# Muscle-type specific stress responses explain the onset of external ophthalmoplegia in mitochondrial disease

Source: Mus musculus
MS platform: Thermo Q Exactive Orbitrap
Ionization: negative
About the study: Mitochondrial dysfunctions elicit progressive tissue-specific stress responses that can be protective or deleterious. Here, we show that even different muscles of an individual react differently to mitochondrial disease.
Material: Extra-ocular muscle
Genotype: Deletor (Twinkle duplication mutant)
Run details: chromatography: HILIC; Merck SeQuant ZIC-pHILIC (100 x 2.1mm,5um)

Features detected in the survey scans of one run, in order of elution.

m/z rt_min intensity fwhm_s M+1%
143.071 9.86 1.7e5 9 -
89.002 9.88 1.4e5 22 -
197.808 9.90 2.0e6 6 -
195.811 9.90 1.6e6 8 -
199.001 9.90 7.6e5 10 -
269.249 9.90 4.3e5 30 -
166.975 9.90 3.0e5 13 -
664.120 9.90 2.2e5 8 -
59.025 9.90 2.1e5 21 -
199.805 9.92 8.2e5 6 -
572.081 9.94 2.5e6 12 23
134.047 9.94 3.1e5 16 -
285.536 9.96 1.2e6 14 18
429.127 9.96 3.6e5 10 -
100.986 9.98 2.0e5 9 -
115.040 10.02 3.8e5 27 -
125.001 10.02 2.3e5 7 -
192.023 10.02 2.1e5 9 -
91.649 10.02 1.5e5 19 -
60.979 10.03 1.4e6 7 -
542.069 10.03 5.9e5 8 -
102.056 10.05 4.1e5 21 -
290.088 10.05 2.7e5 12 -
285.271 10.05 2.4e5 57 -
213.078 10.05 1.8e5 14 -
103.040 10.05 1.7e5 26 -
87.045 10.07 2.9e5 25 -
189.077 10.07 2.3e5 6 -
103.015 10.07 1.9e5 30 -
131.035 10.09 2.4e5 18 -
308.099 10.11 1.1e6 13 -
195.051 10.13 2.6e6 16 -
211.001 10.13 3.5e5 15 -
203.092 10.13 2.7e5 18 -
299.054 10.15 1.0e6 13 -
215.093 10.17 3.1e5 11 -
217.048 10.17 2.9e5 16 -
60.981 10.21 3.2e6 7 -
91.022 10.23 1.1e6 117 -
168.078 10.23 2.3e5 8 -
181.072 10.25 1.4e6 18 -
159.066 10.25 1.4e6 12 -
185.082 10.25 4.4e5 10 -
397.159 10.25 4.0e5 9 -
240.112 10.25 3.3e5 10 -
157.037 10.27 1.5e6 14 -
479.237 10.27 5.2e5 7 -
90.972 10.27 2.8e5 41 -
165.041 10.31 2.1e6 14 -
187.061 10.31 6.4e5 12 -
143.071 10.31 1.9e5 5 -
124.007 10.33 4.7e6 5 -
128.035 10.33 3.5e5 19 -
300.130 10.33 2.7e5 7 -
119.035 10.33 1.6e5 10 -
84.009 10.35 1.2e6 85 -
209.030 10.35 8.5e5 28 -
72.009 10.35 4.6e5 23 -
147.030 10.37 1.1e6 70 -
274.177 10.38 3.1e5 9 -
306.087 10.40 3.2e5 9 -
91.029 10.40 2.0e5 7 -
197.975 10.42 1.5e5 7 -
60.988 10.44 2.0e6 6 -
121.030 10.44 8.4e5 30 -
129.092 10.46 2.6e5 13 -
74.025 10.46 2.6e5 17 -
165.019 10.48 2.4e6 13 -
124.002 10.48 1.3e6 12 -
149.987 10.50 4.4e6 5 -
125.007 10.52 2.6e6 6 -
271.004 10.54 2.1e5 10 -
60.998 10.56 1.4e6 9 -
59.997 10.56 3.7e5 245 -
627.067 10.58 3.5e5 8 -
375.039 10.58 2.8e5 13 -
79.957 10.60 4.1e6 8 -
812.590 10.60 6.0e5 8 -
124.003 10.62 3.9e6 19 -
596.085 10.62 1.6e6 8 -
124.014 10.62 1.6e6 17 -
124.000 10.62 1.1e6 8 -
134.047 10.62 6.7e5 9 -
115.040 10.62 5.1e5 30 -
248.918 10.62 4.0e5 16 -
471.071 10.64 5.5e6 10 16
418.027 10.64 2.7e6 16 -
721.102 10.64 9.2e5 8 -
751.081 10.64 8.9e5 15 -
631.142 10.64 8.0e5 8 -
55.452 10.64 5.0e5 10 -
169.001 10.64 5.0e5 14 -
211.001 10.64 3.5e5 10 -
543.041 10.66 5.2e6 14 13
374.037 10.66 4.3e6 17 -
123.000 10.66 6.3e5 19 -
795.071 10.66 5.2e5 9 -
256.095 10.66 4.0e5 13 -
420.022 10.66 3.6e5 17 -
125.007 10.68 4.4e6 16 -
